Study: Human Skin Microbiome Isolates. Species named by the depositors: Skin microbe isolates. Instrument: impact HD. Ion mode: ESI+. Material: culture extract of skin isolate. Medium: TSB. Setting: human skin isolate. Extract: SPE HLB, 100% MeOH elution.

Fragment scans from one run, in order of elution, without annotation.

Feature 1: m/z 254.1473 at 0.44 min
98.031 Th, 106; 125.045 Th, 193; 167.097 Th, 324; 194.110 Th, 72; 195.094 Th, 1000; 196.098 Th, 75; 254.147 Th, 86

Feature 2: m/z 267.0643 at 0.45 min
70.032 Th, 49; 84.050 Th, 66; 98.947 Th, 104; 110.042 Th, 74; 112.965 Th, 86; 113.045 Th, 46; 116.960 Th, 42; 120.054 Th, 202; 129.082 Th, 41; 130.977 Th, 1000; 136.050 Th, 111; 148.990 Th, 640; 156.057 Th, 49; 167.001 Th, 291; 176.037 Th, 91; 176.987 Th, 292; 183.132 Th, 78; 194.997 Th, 116; 203.063 Th, 118; 211.094 Th, 42; 211.128 Th, 55; 267.062 Th, 115

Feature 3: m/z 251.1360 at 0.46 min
98.031 Th, 94; 110.044 Th, 166; 125.045 Th, 181; 167.097 Th, 289; 178.114 Th, 54; 194.110 Th, 55; 195.094 Th, 1000

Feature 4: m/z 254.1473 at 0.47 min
98.031 Th, 109; 125.046 Th, 214; 167.097 Th, 317; 194.110 Th, 59; 195.094 Th, 1000; 196.098 Th, 85; 254.147 Th, 76

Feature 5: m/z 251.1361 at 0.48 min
98.031 Th, 95; 110.044 Th, 208; 125.046 Th, 201; 167.097 Th, 313; 178.114 Th, 68; 194.111 Th, 50; 195.094 Th, 1000; 251.136 Th, 48

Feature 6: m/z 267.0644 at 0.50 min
84.053 Th, 51; 98.033 Th, 41; 98.946 Th, 67; 103.025 Th, 53; 107.020 Th, 62; 110.042 Th, 47; 118.977 Th, 41; 120.054 Th, 293; 130.977 Th, 1000; 136.038 Th, 51; 148.989 Th, 696; 166.066 Th, 57; 167.002 Th, 284; 176.036 Th, 114; 176.987 Th, 276; 183.130 Th, 138; 195.000 Th, 166; 203.063 Th, 151; 211.128 Th, 211; 267.064 Th, 166

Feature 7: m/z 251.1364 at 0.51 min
98.031 Th, 77; 110.044 Th, 314; 125.046 Th, 253; 167.097 Th, 328; 178.114 Th, 92; 194.111 Th, 51; 195.094 Th, 1000; 251.135 Th, 55

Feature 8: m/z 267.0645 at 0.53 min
86.066 Th, 45; 98.947 Th, 122; 100.046 Th, 44; 107.021 Th, 84; 110.043 Th, 51; 112.966 Th, 123; 120.056 Th, 259; 130.977 Th, 1000; 136.052 Th, 153; 141.081 Th, 48; 148.989 Th, 738; 166.066 Th, 60; 167.002 Th, 352; 171.042 Th, 61; 176.034 Th, 177; 176.987 Th, 320; 183.130 Th, 85; 194.999 Th, 164; 203.061 Th, 215; 209.111 Th, 45; 211.128 Th, 231; 267.063 Th, 184

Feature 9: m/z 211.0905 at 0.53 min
68.017 Th, 72; 70.032 Th, 353; 86.030 Th, 149; 91.024 Th, 77; 94.036 Th, 114; 98.031 Th, 770; 98.978 Th, 57; 99.035 Th, 55; 114.028 Th, 498; 114.066 Th, 138; 118.039 Th, 260; 120.018 Th, 252; 122.998 Th, 114; 132.020 Th, 115; 134.998 Th, 102; 138.104 Th, 298; 146.036 Th, 528; 154.051 Th, 160; 168.035 Th, 176; 174.034 Th, 109; 183.128 Th, 154; 211.091 Th, 1000

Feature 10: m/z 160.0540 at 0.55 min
92.990 Th, 88; 115.028 Th, 245; 117.031 Th, 173; 130.040 Th, 1000; 131.046 Th, 113; 132.056 Th, 263; 142.042 Th, 70; 143.049 Th, 307; 160.054 Th, 363

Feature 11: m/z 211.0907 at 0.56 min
70.032 Th, 464; 86.030 Th, 207; 91.024 Th, 122; 94.036 Th, 226; 98.031 Th, 843; 114.028 Th, 736; 114.064 Th, 94; 118.039 Th, 420; 120.018 Th, 253; 122.998 Th, 142; 132.019 Th, 232; 135.001 Th, 108; 136.050 Th, 99; 138.104 Th, 249; 146.037 Th, 699; 153.045 Th, 120; 154.052 Th, 444; 155.131 Th, 93; 168.035 Th, 390; 183.130 Th, 135; 186.045 Th, 101; 211.091 Th, 1000

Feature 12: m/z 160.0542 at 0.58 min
92.991 Th, 63; 112.001 Th, 50; 115.028 Th, 205; 117.031 Th, 167; 130.040 Th, 1000; 131.045 Th, 91; 132.056 Th, 205; 142.041 Th, 64; 143.050 Th, 295; 160.054 Th, 388

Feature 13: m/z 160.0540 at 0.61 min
92.991 Th, 65; 115.027 Th, 240; 117.031 Th, 133; 118.036 Th, 47; 130.040 Th, 1000; 131.046 Th, 123; 132.056 Th, 270; 142.042 Th, 85; 143.049 Th, 346; 160.054 Th, 573

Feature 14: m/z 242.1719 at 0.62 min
69.038 Th, 91; 84.050 Th, 595; 85.009 Th, 93; 86.066 Th, 205; 110.043 Th, 98; 112.048 Th, 254; 113.010 Th, 258; 113.080 Th, 590; 114.015 Th, 211; 123.089 Th, 73; 125.046 Th, 108; 130.977 Th, 86; 141.078 Th, 761; 152.122 Th, 391; 169.077 Th, 99; 170.084 Th, 97; 180.118 Th, 82; 181.079 Th, 313; 197.146 Th, 687; 225.144 Th, 1000; 226.145 Th, 114; 242.173 Th, 75

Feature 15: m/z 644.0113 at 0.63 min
227.087 Th, 120; 244.154 Th, 57; 330.097 Th, 49; 460.201 Th, 201; 580.302 Th, 53; 622.038 Th, 53; 644.012 Th, 1000

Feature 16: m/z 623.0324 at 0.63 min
289.931 Th, 61; 331.944 Th, 103; 351.951 Th, 86; 393.964 Th, 201; 413.971 Th, 123; 415.966 Th, 127; 455.983 Th, 181; 457.978 Th, 61; 475.989 Th, 204; 477.986 Th, 369; 540.004 Th, 1000; 541.006 Th, 88; 558.015 Th, 281; 623.031 Th, 979

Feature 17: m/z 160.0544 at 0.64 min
82.949 Th, 41; 83.984 Th, 52; 92.990 Th, 112; 105.042 Th, 42; 112.001 Th, 43; 115.028 Th, 206; 117.030 Th, 188; 130.040 Th, 1000; 131.045 Th, 120; 132.056 Th, 240; 133.059 Th, 64; 142.041 Th, 40; 143.049 Th, 333; 158.039 Th, 68; 160.054 Th, 347

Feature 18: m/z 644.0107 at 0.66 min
189.071 Th, 62; 227.089 Th, 143; 328.137 Th, 48; 443.175 Th, 56; 460.202 Th, 92; 580.315 Th, 64; 622.030 Th, 50; 641.295 Th, 81; 642.309 Th, 47; 644.011 Th, 1000

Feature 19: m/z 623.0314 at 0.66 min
289.932 Th, 57; 331.944 Th, 101; 351.950 Th, 81; 353.948 Th, 49; 393.964 Th, 199; 413.970 Th, 139; 415.965 Th, 128; 455.983 Th, 164; 457.981 Th, 53; 475.990 Th, 210; 477.985 Th, 364; 540.004 Th, 998; 541.006 Th, 112; 558.015 Th, 324; 623.032 Th, 1000

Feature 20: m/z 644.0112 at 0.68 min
70.031 Th, 36; 129.077 Th, 63; 133.034 Th, 38; 226.100 Th, 44; 227.087 Th, 72; 244.152 Th, 125; 246.085 Th, 37; 328.140 Th, 69; 330.108 Th, 56; 442.184 Th, 41; 460.199 Th, 140; 580.312 Th, 79; 622.020 Th, 35; 644.009 Th, 1000

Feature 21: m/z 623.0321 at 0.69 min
289.932 Th, 64; 331.944 Th, 116; 351.951 Th, 84; 393.964 Th, 213; 413.971 Th, 141; 415.966 Th, 144; 455.983 Th, 184; 457.978 Th, 53; 475.991 Th, 230; 477.986 Th, 351; 540.004 Th, 1000; 541.007 Th, 89; 558.014 Th, 324; 623.032 Th, 983

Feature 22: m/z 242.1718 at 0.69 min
84.050 Th, 411; 85.009 Th, 151; 86.067 Th, 255; 95.019 Th, 46; 98.020 Th, 62; 112.048 Th, 302; 113.009 Th, 173; 113.080 Th, 309; 114.016 Th, 77; 141.079 Th, 1000; 142.080 Th, 73; 152.121 Th, 457; 169.076 Th, 88; 170.083 Th, 151; 180.119 Th, 80; 197.147 Th, 616; 225.144 Th, 998; 226.148 Th, 103; 242.172 Th, 91

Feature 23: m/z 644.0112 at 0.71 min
129.079 Th, 78; 227.087 Th, 110; 244.153 Th, 195; 245.154 Th, 72; 330.105 Th, 108; 460.197 Th, 152; 580.313 Th, 123; 581.298 Th, 55; 622.027 Th, 76; 644.010 Th, 1000

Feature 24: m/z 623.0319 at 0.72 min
289.932 Th, 52; 331.944 Th, 116; 351.951 Th, 77; 353.948 Th, 42; 373.956 Th, 43; 393.964 Th, 206; 413.971 Th, 130; 415.966 Th, 126; 455.982 Th, 178; 457.978 Th, 65; 475.990 Th, 187; 477.986 Th, 365; 540.004 Th, 978; 541.007 Th, 92; 558.014 Th, 299; 623.031 Th, 1000

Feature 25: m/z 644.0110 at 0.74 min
226.136 Th, 54; 227.091 Th, 95; 234.097 Th, 58; 244.149 Th, 178; 250.100 Th, 60; 302.091 Th, 80; 330.101 Th, 213; 401.139 Th, 56; 442.187 Th, 65; 443.171 Th, 76; 460.198 Th, 218; 580.306 Th, 186; 581.310 Th, 79; 644.009 Th, 1000

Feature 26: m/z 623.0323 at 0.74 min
269.925 Th, 47; 289.931 Th, 57; 331.945 Th, 114; 351.951 Th, 84; 353.947 Th, 46; 393.965 Th, 193; 413.971 Th, 143; 415.966 Th, 141; 455.983 Th, 194; 457.979 Th, 59; 475.990 Th, 208; 477.986 Th, 354; 540.004 Th, 1000; 541.006 Th, 103; 558.016 Th, 306; 623.031 Th, 959

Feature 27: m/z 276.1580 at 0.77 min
70.031 Th, 79; 84.050 Th, 323; 86.067 Th, 99; 91.024 Th, 1000; 92.028 Th, 75; 103.026 Th, 82; 112.048 Th, 249; 113.008 Th, 184; 120.054 Th, 893; 129.080 Th, 91; 130.041 Th, 289; 136.051 Th, 172; 147.070 Th, 210; 157.053 Th, 104; 168.071 Th, 119; 175.066 Th, 855; 186.108 Th, 659; 203.064 Th, 168; 214.106 Th, 116; 231.133 Th, 325; 259.130 Th, 753; 276.156 Th, 107

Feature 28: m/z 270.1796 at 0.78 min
70.031 Th, 66; 86.065 Th, 68; 98.031 Th, 182; 105.042 Th, 42; 110.042 Th, 53; 112.963 Th, 74; 113.080 Th, 47; 125.045 Th, 53; 130.977 Th, 576; 138.104 Th, 115; 141.079 Th, 130; 148.990 Th, 422; 166.100 Th, 142; 167.001 Th, 146; 176.987 Th, 161; 183.130 Th, 677; 184.133 Th, 58; 194.999 Th, 94; 211.127 Th, 1000; 212.130 Th, 115; 253.152 Th, 48; 270.178 Th, 134

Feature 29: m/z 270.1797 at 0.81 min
86.065 Th, 54; 98.031 Th, 210; 112.964 Th, 50; 113.079 Th, 42; 130.977 Th, 485; 138.104 Th, 142; 141.079 Th, 141; 148.989 Th, 342; 166.103 Th, 129; 167.002 Th, 120; 176.987 Th, 170; 183.130 Th, 679; 184.133 Th, 55; 194.998 Th, 80; 211.126 Th, 1000; 212.131 Th, 103; 270.182 Th, 201

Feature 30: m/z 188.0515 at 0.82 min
91.024 Th, 228; 115.028 Th, 346; 116.033 Th, 69; 117.032 Th, 215; 118.039 Th, 1000; 119.041 Th, 40; 142.042 Th, 225; 143.049 Th, 704; 144.056 Th, 257; 146.037 Th, 313; 170.039 Th, 154

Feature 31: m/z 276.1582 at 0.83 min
84.050 Th, 289; 91.025 Th, 811; 103.027 Th, 87; 112.048 Th, 266; 113.007 Th, 189; 120.054 Th, 958; 129.077 Th, 89; 130.040 Th, 309; 136.052 Th, 137; 146.037 Th, 102; 147.069 Th, 82; 158.039 Th, 88; 168.067 Th, 91; 175.066 Th, 1000; 186.109 Th, 414; 203.064 Th, 181; 204.070 Th, 112; 214.108 Th, 135; 231.134 Th, 434; 259.130 Th, 861; 260.133 Th, 149; 276.157 Th, 138

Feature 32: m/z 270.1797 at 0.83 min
86.065 Th, 64; 98.031 Th, 195; 98.949 Th, 44; 112.964 Th, 46; 130.976 Th, 387; 138.103 Th, 99; 141.078 Th, 151; 148.990 Th, 301; 166.101 Th, 102; 167.003 Th, 105; 176.986 Th, 103; 183.130 Th, 677; 184.133 Th, 73; 194.998 Th, 43; 211.127 Th, 1000; 212.131 Th, 86; 270.178 Th, 155

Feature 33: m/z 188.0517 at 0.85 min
91.024 Th, 228; 115.028 Th, 393; 116.032 Th, 98; 117.032 Th, 207; 118.039 Th, 1000; 119.042 Th, 47; 142.042 Th, 335; 143.049 Th, 757; 144.056 Th, 232; 146.037 Th, 361; 170.039 Th, 93

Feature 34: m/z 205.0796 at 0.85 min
91.025 Th, 84; 115.028 Th, 164; 117.032 Th, 121; 118.039 Th, 1000; 119.042 Th, 71; 130.040 Th, 158; 132.056 Th, 287; 142.042 Th, 224; 143.050 Th, 462; 144.057 Th, 405; 146.037 Th, 993; 147.041 Th, 61; 159.070 Th, 154; 170.039 Th, 212; 188.051 Th, 141

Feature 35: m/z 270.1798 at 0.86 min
86.066 Th, 81; 98.032 Th, 228; 110.032 Th, 52; 113.080 Th, 47; 125.045 Th, 52; 130.977 Th, 372; 138.103 Th, 80; 141.078 Th, 119; 148.990 Th, 248; 166.103 Th, 141; 167.002 Th, 172; 176.986 Th, 120; 183.130 Th, 800; 184.134 Th, 76; 211.127 Th, 1000; 212.130 Th, 147; 253.151 Th, 48; 270.180 Th, 179

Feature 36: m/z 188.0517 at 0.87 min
91.024 Th, 234; 115.028 Th, 358; 116.032 Th, 89; 117.032 Th, 178; 118.039 Th, 1000; 119.043 Th, 56; 142.042 Th, 293; 143.049 Th, 733; 144.056 Th, 231; 146.037 Th, 351; 170.040 Th, 117

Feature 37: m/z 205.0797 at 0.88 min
91.024 Th, 82; 115.027 Th, 179; 117.032 Th, 111; 118.039 Th, 1000; 119.042 Th, 53; 130.040 Th, 158; 132.056 Th, 305; 142.042 Th, 241; 143.050 Th, 399; 144.057 Th, 461; 146.037 Th, 958; 147.040 Th, 58; 159.070 Th, 150; 170.040 Th, 201; 188.051 Th, 133

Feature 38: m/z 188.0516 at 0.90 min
91.025 Th, 219; 115.028 Th, 327; 116.034 Th, 65; 117.032 Th, 180; 118.039 Th, 1000; 142.041 Th, 304; 143.049 Th, 832; 144.057 Th, 226; 146.037 Th, 226; 170.039 Th, 76

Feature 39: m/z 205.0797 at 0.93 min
91.025 Th, 92; 115.027 Th, 195; 117.032 Th, 155; 118.039 Th, 1000; 119.043 Th, 56; 130.040 Th, 165; 132.056 Th, 276; 142.042 Th, 188; 143.050 Th, 428; 144.057 Th, 374; 146.037 Th, 833; 147.040 Th, 40; 159.070 Th, 139; 170.039 Th, 177; 188.051 Th, 115

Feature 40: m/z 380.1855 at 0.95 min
84.012 Th, 47; 86.066 Th, 244; 91.024 Th, 75; 95.031 Th, 65; 110.044 Th, 968; 119.021 Th, 92; 127.060 Th, 47; 129.078 Th, 158; 136.051 Th, 240; 137.053 Th, 51; 140.042 Th, 61; 141.039 Th, 51; 146.074 Th, 47; 155.060 Th, 50; 156.055 Th, 1000; 181.074 Th, 72; 197.110 Th, 309; 234.109 Th, 49; 239.136 Th, 53; 240.121 Th, 48; 269.148 Th, 55; 380.184 Th, 155

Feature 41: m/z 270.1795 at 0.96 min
98.031 Th, 233; 113.081 Th, 71; 130.977 Th, 188; 138.103 Th, 133; 141.079 Th, 145; 148.989 Th, 129; 166.101 Th, 151; 167.002 Th, 68; 176.986 Th, 60; 183.130 Th, 771; 184.133 Th, 68; 211.127 Th, 1000; 212.130 Th, 94; 253.151 Th, 52; 270.179 Th, 181

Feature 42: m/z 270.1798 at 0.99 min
86.066 Th, 53; 98.031 Th, 165; 113.081 Th, 52; 130.977 Th, 145; 138.104 Th, 94; 141.078 Th, 107; 148.990 Th, 116; 166.102 Th, 116; 176.987 Th, 57; 183.130 Th, 658; 184.133 Th, 79; 211.127 Th, 1000; 212.130 Th, 93; 253.152 Th, 42; 270.179 Th, 156

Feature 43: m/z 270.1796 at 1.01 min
86.066 Th, 46; 98.031 Th, 265; 113.081 Th, 63; 130.976 Th, 151; 138.104 Th, 121; 141.078 Th, 115; 148.989 Th, 163; 166.101 Th, 132; 167.001 Th, 55; 176.988 Th, 51; 183.130 Th, 739; 184.134 Th, 64; 211.127 Th, 1000; 212.130 Th, 104; 253.152 Th, 45; 270.178 Th, 137

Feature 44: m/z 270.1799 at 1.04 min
86.067 Th, 50; 98.031 Th, 188; 110.032 Th, 53; 113.081 Th, 51; 130.977 Th, 224; 138.104 Th, 99; 141.078 Th, 129; 148.989 Th, 134; 166.102 Th, 121; 167.002 Th, 70; 176.987 Th, 63; 183.130 Th, 715; 184.132 Th, 89; 211.127 Th, 1000; 212.131 Th, 70; 253.151 Th, 42; 270.179 Th, 154

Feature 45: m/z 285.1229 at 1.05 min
70.033 Th, 62; 82.021 Th, 80; 83.030 Th, 64; 91.025 Th, 49; 93.015 Th, 104; 103.028 Th, 55; 110.044 Th, 1000; 115.059 Th, 55; 120.054 Th, 394; 122.046 Th, 56; 140.043 Th, 57; 144.056 Th, 83; 146.036 Th, 74; 148.987 Th, 81; 164.962 Th, 113; 166.040 Th, 99; 195.074 Th, 75; 212.102 Th, 274; 224.102 Th, 59; 257.125 Th, 110; 268.095 Th, 115; 285.123 Th, 256

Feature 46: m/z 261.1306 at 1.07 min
70.032 Th, 73; 84.014 Th, 571; 86.067 Th, 384; 91.023 Th, 141; 98.947 Th, 112; 110.044 Th, 149; 120.053 Th, 84; 130.026 Th, 124; 130.977 Th, 1000; 132.019 Th, 78; 132.076 Th, 138; 144.055 Th, 105; 148.990 Th, 610; 152.087 Th, 79; 157.053 Th, 89; 167.002 Th, 185; 167.060 Th, 111; 170.098 Th, 134; 171.094 Th, 90; 175.068 Th, 110; 178.040 Th, 68; 198.095 Th, 125

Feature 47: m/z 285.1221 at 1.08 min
82.021 Th, 68; 93.015 Th, 93; 110.044 Th, 1000; 120.054 Th, 259; 121.060 Th, 44; 130.039 Th, 109; 130.975 Th, 60; 146.039 Th, 44; 148.990 Th, 87; 164.964 Th, 278; 166.038 Th, 108; 171.040 Th, 45; 195.073 Th, 84; 212.101 Th, 205; 213.106 Th, 61; 224.104 Th, 53; 240.101 Th, 50; 257.131 Th, 121; 285.121 Th, 178

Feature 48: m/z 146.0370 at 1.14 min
91.024 Th, 263; 104.022 Th, 91; 117.031 Th, 189; 118.040 Th, 197; 128.024 Th, 86; 143.052 Th, 57; 144.058 Th, 50; 146.037 Th, 1000

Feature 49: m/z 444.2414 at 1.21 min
70.034 Th, 156; 72.047 Th, 45; 86.067 Th, 79; 130.026 Th, 139; 133.035 Th, 96; 141.078 Th, 56; 147.054 Th, 344; 155.059 Th, 54; 169.115 Th, 62; 171.046 Th, 62; 173.108 Th, 303; 185.145 Th, 158; 213.072 Th, 226; 227.085 Th, 104; 228.095 Th, 54; 230.098 Th, 796; 231.103 Th, 73; 244.115 Th, 1000; 245.117 Th, 70; 293.110 Th, 52; 298.102 Th, 68; 332.075 Th, 49

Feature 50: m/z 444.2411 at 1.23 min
70.032 Th, 232; 84.013 Th, 56; 86.066 Th, 207; 115.060 Th, 48; 128.081 Th, 73; 129.079 Th, 47; 130.024 Th, 145; 133.039 Th, 53; 147.054 Th, 492; 148.055 Th, 102; 169.109 Th, 46; 173.108 Th, 230; 197.111 Th, 69; 211.130 Th, 58; 213.068 Th, 158; 227.087 Th, 108; 229.098 Th, 61; 230.098 Th, 726; 231.096 Th, 109; 244.114 Th, 1000; 245.117 Th, 97; 263.094 Th, 44

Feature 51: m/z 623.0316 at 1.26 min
289.932 Th, 66; 291.926 Th, 46; 331.944 Th, 104; 351.951 Th, 78; 353.946 Th, 48; 373.956 Th, 43; 393.964 Th, 221; 395.960 Th, 41; 413.971 Th, 140; 415.967 Th, 127; 455.983 Th, 180; 457.979 Th, 54; 475.990 Th, 214; 477.984 Th, 345; 540.004 Th, 1000; 541.007 Th, 97; 558.015 Th, 337; 623.032 Th, 997

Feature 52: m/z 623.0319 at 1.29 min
269.924 Th, 41; 289.931 Th, 61; 331.944 Th, 136; 351.952 Th, 67; 393.964 Th, 209; 395.960 Th, 45; 413.971 Th, 134; 415.967 Th, 144; 455.983 Th, 196; 457.978 Th, 65; 475.990 Th, 204; 477.985 Th, 331; 540.004 Th, 960; 541.007 Th, 79; 558.015 Th, 317; 559.015 Th, 41; 623.032 Th, 1000

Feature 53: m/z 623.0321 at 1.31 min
269.924 Th, 47; 289.932 Th, 72; 331.945 Th, 110; 351.952 Th, 80; 353.947 Th, 45; 393.965 Th, 211; 413.971 Th, 121; 415.967 Th, 150; 455.983 Th, 183; 457.977 Th, 63; 475.990 Th, 223; 477.985 Th, 373; 540.004 Th, 1000; 541.007 Th, 112; 558.015 Th, 329; 623.031 Th, 978

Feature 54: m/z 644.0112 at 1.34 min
143.098 Th, 48; 286.131 Th, 53; 641.351 Th, 46; 642.325 Th, 69; 644.008 Th, 1000

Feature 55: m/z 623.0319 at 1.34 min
289.932 Th, 64; 331.944 Th, 96; 351.951 Th, 82; 393.965 Th, 194; 413.971 Th, 126; 415.966 Th, 119; 455.982 Th, 173; 457.979 Th, 55; 475.990 Th, 200; 477.986 Th, 350; 540.004 Th, 911; 541.008 Th, 76; 558.015 Th, 333; 623.031 Th, 1000

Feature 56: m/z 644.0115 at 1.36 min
155.060 Th, 55; 183.106 Th, 52; 187.090 Th, 45; 583.326 Th, 57; 622.028 Th, 53; 642.315 Th, 65; 644.010 Th, 1000

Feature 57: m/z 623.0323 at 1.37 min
289.931 Th, 72; 290.915 Th, 45; 331.944 Th, 106; 351.952 Th, 76; 393.964 Th, 189; 413.971 Th, 113; 415.967 Th, 120; 455.984 Th, 173; 457.980 Th, 59; 475.990 Th, 184; 477.986 Th, 337; 540.004 Th, 1000; 541.006 Th, 92; 558.014 Th, 327; 623.031 Th, 996

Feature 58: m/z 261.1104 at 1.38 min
70.032 Th, 130; 91.025 Th, 177; 98.032 Th, 58; 107.021 Th, 1000; 108.026 Th, 56; 110.042 Th, 50; 113.044 Th, 104; 119.024 Th, 82; 120.056 Th, 141; 130.039 Th, 61; 130.976 Th, 307; 136.051 Th, 647; 147.022 Th, 79; 148.990 Th, 293; 154.052 Th, 288; 155.059 Th, 214; 157.057 Th, 53; 167.001 Th, 89; 175.067 Th, 93; 188.087 Th, 70; 197.110 Th, 89; 261.113 Th, 139

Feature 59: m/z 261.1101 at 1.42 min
70.032 Th, 159; 91.026 Th, 147; 98.031 Th, 109; 107.022 Th, 1000; 108.025 Th, 91; 110.044 Th, 84; 112.966 Th, 72; 113.044 Th, 243; 119.022 Th, 83; 120.054 Th, 203; 130.040 Th, 75; 130.976 Th, 324; 136.052 Th, 594; 147.021 Th, 80; 148.989 Th, 236; 154.052 Th, 395; 155.059 Th, 224; 167.003 Th, 108; 169.112 Th, 69; 175.065 Th, 105; 188.088 Th, 81; 197.113 Th, 93

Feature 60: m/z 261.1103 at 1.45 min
70.032 Th, 134; 84.049 Th, 55; 91.024 Th, 164; 98.032 Th, 83; 107.021 Th, 1000; 110.043 Th, 52; 113.044 Th, 185; 119.024 Th, 77; 120.055 Th, 132; 130.977 Th, 294; 136.051 Th, 682; 147.022 Th, 86; 148.990 Th, 165; 153.042 Th, 77; 154.052 Th, 290; 155.060 Th, 226; 167.003 Th, 65; 170.048 Th, 73; 188.088 Th, 109; 197.111 Th, 84; 233.111 Th, 63; 261.109 Th, 86

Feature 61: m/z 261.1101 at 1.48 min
70.032 Th, 155; 91.025 Th, 109; 98.030 Th, 127; 107.021 Th, 1000; 108.025 Th, 84; 113.044 Th, 167; 119.022 Th, 169; 120.054 Th, 198; 130.977 Th, 170; 136.051 Th, 878; 137.053 Th, 74; 147.022 Th, 56; 148.989 Th, 110; 154.051 Th, 555; 155.059 Th, 304; 167.002 Th, 72; 170.048 Th, 133; 188.089 Th, 79; 197.112 Th, 88; 233.111 Th, 53; 261.109 Th, 149

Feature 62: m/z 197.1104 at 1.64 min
70.032 Th, 435; 72.049 Th, 187; 98.031 Th, 182; 100.047 Th, 95; 107.022 Th, 66; 111.999 Th, 54; 124.087 Th, 413; 125.045 Th, 50; 126.054 Th, 46; 137.047 Th, 70; 141.115 Th, 179; 153.043 Th, 200; 154.052 Th, 1000; 155.057 Th, 55; 169.113 Th, 325; 170.117 Th, 46; 180.082 Th, 40; 197.110 Th, 411

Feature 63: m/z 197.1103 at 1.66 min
70.032 Th, 460; 72.048 Th, 162; 98.031 Th, 269; 100.047 Th, 131; 107.020 Th, 53; 112.000 Th, 71; 124.086 Th, 566; 126.053 Th, 50; 137.048 Th, 59; 141.115 Th, 160; 153.044 Th, 140; 154.052 Th, 1000; 155.056 Th, 52; 169.113 Th, 384; 180.082 Th, 75; 197.110 Th, 407
